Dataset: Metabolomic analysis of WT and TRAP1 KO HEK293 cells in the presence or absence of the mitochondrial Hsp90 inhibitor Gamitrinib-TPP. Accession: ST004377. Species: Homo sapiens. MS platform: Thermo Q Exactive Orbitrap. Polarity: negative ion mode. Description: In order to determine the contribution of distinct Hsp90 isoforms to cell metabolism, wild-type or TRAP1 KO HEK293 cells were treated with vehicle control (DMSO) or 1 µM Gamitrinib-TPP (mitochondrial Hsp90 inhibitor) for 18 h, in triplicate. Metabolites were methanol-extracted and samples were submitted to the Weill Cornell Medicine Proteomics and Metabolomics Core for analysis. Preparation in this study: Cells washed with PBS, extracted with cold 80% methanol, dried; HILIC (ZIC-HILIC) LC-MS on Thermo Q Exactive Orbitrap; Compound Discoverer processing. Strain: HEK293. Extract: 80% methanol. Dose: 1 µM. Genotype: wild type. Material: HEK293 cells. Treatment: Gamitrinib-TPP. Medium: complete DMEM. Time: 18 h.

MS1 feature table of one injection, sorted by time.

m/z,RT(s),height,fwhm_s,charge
196.009,752,1.1e5,11,-
684.061,752,1.0e5,10,-
294.084,752,8.0e4,12,-
659.046,752,6.6e4,9,-
269.996,752,6.6e4,11,-
444.050,752,5.6e4,14,-
380.027,752,4.6e4,7,-
183.041,752,4.5e4,15,-
314.003,752,4.3e4,17,-
290.003,752,3.4e4,7,-
80.975,752,2.6e4,22,-
260.089,753,2.6e5,12,-
307.151,753,2.2e5,15,1
637.064,753,1.1e5,10,-
112.052,753,8.8e4,45,-
159.030,753,8.6e4,16,-
311.169,753,8.1e4,15,-
817.125,753,7.5e4,9,-
391.021,753,6.9e4,28,-
189.040,753,6.7e4,34,-
606.026,753,6.0e4,9,-
239.035,753,5.1e4,10,-
89.026,753,5.0e4,16,-
594.153,753,4.2e4,7,-
248.973,753,4.0e4,18,-
265.148,753,3.7e4,18,-
154.995,753,3.5e4,33,-
304.061,753,3.2e4,10,-
134.025,753,3.2e4,43,-
141.011,753,3.0e4,13,-
183.103,753,2.9e4,10,-
606.143,753,2.8e4,8,-
324.946,754,2.7e5,9,-
233.078,754,2.1e5,11,-
95.976,754,1.6e5,21,-
839.111,754,1.1e5,7,-
228.958,754,9.3e4,10,-
342.956,754,9.0e4,9,-
193.036,754,8.3e4,11,-
351.970,754,7.4e4,20,-
861.093,754,6.8e4,7,-
325.184,754,6.4e4,23,-
406.902,754,4.6e4,6,-
180.031,754,2.9e4,22,-
208.935,756,2.0e5,9,-
448.005,756,1.1e5,9,-
336.899,756,8.9e4,7,-
508.013,756,7.4e4,15,-
210.932,756,7.3e4,7,-
420.934,756,5.7e4,6,-
379.136,756,4.7e4,7,-
204.051,756,4.3e4,10,-
339.200,756,3.9e4,15,-
320.011,756,3.9e4,11,-
710.063,756,3.4e4,7,-
306.990,757,2.0e5,6,-
219.062,757,1.6e5,8,-
363.984,757,1.6e5,8,-
329.988,757,1.6e5,8,-
246.073,757,1.4e5,8,-
497.102,757,1.1e5,11,-
224.024,757,1.1e5,14,-
367.972,757,7.3e4,5,-
166.015,757,6.9e4,36,-
270.968,757,6.9e4,5,-
146.028,757,6.3e4,21,-
186.041,757,5.6e4,27,-
232.925,757,4.6e4,12,-
405.095,757,3.6e4,6,-
151.521,757,3.5e4,8,-
142.996,757,3.2e4,15,-
154.997,757,2.8e4,12,-
348.912,758,2.3e5,4,-
231.028,758,2.0e5,11,-
726.043,758,1.2e5,9,-
253.924,758,1.2e5,6,-
260.976,758,9.7e4,6,-
427.965,758,8.5e4,5,-
154.026,758,3.7e4,18,-
173.009,758,3.4e4,11,-
128.072,758,2.8e4,13,-
308.006,759,2.6e5,11,-
481.090,759,2.4e5,9,-
332.891,759,1.7e5,4,-
255.913,759,1.7e5,5,-
296.870,759,1.3e5,4,-
256.910,759,1.1e5,5,-
298.932,759,7.3e4,6,-
525.942,759,7.2e4,5,-
404.054,759,6.4e4,54,-
111.031,759,2.8e4,28,-
252.019,759,2.7e4,6,-
352.891,761,2.5e5,6,-
266.968,761,2.2e5,8,-
405.983,761,2.1e5,8,-
523.999,761,1.7e5,8,-
241.060,761,1.1e5,14,-
256.918,761,7.7e4,5,-
329.005,761,7.7e4,9,-
454.839,761,7.3e4,4,-
704.061,761,7.3e4,5,-
503.960,761,6.8e4,8,-
268.983,761,5.6e4,6,-
621.981,761,4.5e4,5,-
336.877,761,4.3e4,6,-
272.018,761,3.2e4,5,-
140.977,762,1.8e5,5,-
402.995,762,1.7e5,6,-
176.926,762,9.6e4,18,-
135.032,762,8.2e4,98,-
121.039,762,5.7e4,56,-
424.966,762,5.7e4,6,-
162.956,762,4.8e4,26,-
364.945,762,4.6e4,5,-
209.013,762,4.4e4,31,-
154.975,762,4.4e4,22,-
118.041,762,3.2e4,8,-
96.944,763,2.3e5,10,-
150.002,763,8.2e4,441,-
236.957,763,7.6e4,11,-
154.928,763,7.5e4,63,-
176.951,763,5.8e4,11,-
176.930,764,1.7e5,18,-
245.007,764,1.4e5,14,-
214.996,764,9.5e4,11,-
138.980,764,6.4e4,19,-
179.035,764,5.5e4,185,-
176.873,764,5.3e4,24,-
412.871,764,4.3e4,10,-
82.030,764,4.0e4,126,-
178.960,764,3.2e4,26,-
73.030,766,2.8e5,42,-
189.052,766,2.0e5,20,-
232.902,766,1.1e5,50,-
276.937,766,5.6e4,17,-
385.973,766,5.6e4,17,-
308.058,766,5.4e4,6,-
612.807,766,5.2e4,14,-
423.162,766,4.4e4,31,-
122.966,766,4.0e4,8,-
804.804,766,3.7e4,8,-
99.009,767,1.6e5,266,-
398.886,767,1.2e5,18,-
652.762,767,1.1e5,17,-
496.864,767,1.0e5,18,-
392.905,767,7.4e4,23,-
684.840,767,5.4e4,13,-
155.021,767,4.2e4,23,-
218.933,767,3.7e4,19,-
732.731,767,3.7e4,10,-
122.033,767,3.5e4,77,-
140.977,768,2.7e5,22,-
120.038,768,2.0e5,495,-
96.995,768,2.0e5,11,-
586.857,768,1.8e5,18,-
238.982,768,8.7e4,30,-
164.957,768,5.0e4,39,-
73.233,768,4.4e4,21,-
142.975,768,3.9e4,15,-
252.993,768,3.8e4,8,-
180.977,768,3.6e4,19,-
292.917,770,3.1e5,11,-
195.018,770,1.5e5,10,-
292.906,770,1.3e5,22,-
292.910,770,1.2e5,21,-
139.980,770,7.1e4,19,-
296.895,770,5.6e4,9,-
176.998,770,5.0e4,10,-
91.029,770,4.4e4,121,-
750.746,770,4.4e4,9,-
192.014,770,4.0e4,19,-
168.067,770,3.6e4,17,-
79.966,770,2.4e4,9,-
194.931,771,1.0e5,17,-
144.111,771,7.1e4,256,-
730.768,771,6.4e4,28,-
288.999,771,4.9e4,10,-
119.025,771,4.7e4,152,-
322.045,771,4.4e4,8,-
163.040,771,4.3e4,127,-
490.882,771,3.1e4,10,-
130.040,771,2.9e4,17,-
220.943,771,2.6e4,17,-
344.979,771,2.5e4,10,-
194.877,772,1.2e5,17,-
489.994,772,5.0e4,13,-
806.767,772,4.6e4,15,-
554.782,772,4.2e4,14,-
187.002,772,3.5e4,14,-
828.749,772,3.1e4,18,-
141.014,773,5.0e4,4,-
611.805,773,4.8e4,22,-
397.890,773,3.7e4,15,-
144.981,773,3.3e4,33,-
165.041,773,3.2e4,18,-
706.822,775,7.5e4,23,-
414.887,775,4.8e4,36,-
194.968,775,3.7e4,13,-
186.041,775,2.8e4,22,-
197.895,776,8.1e4,31,-
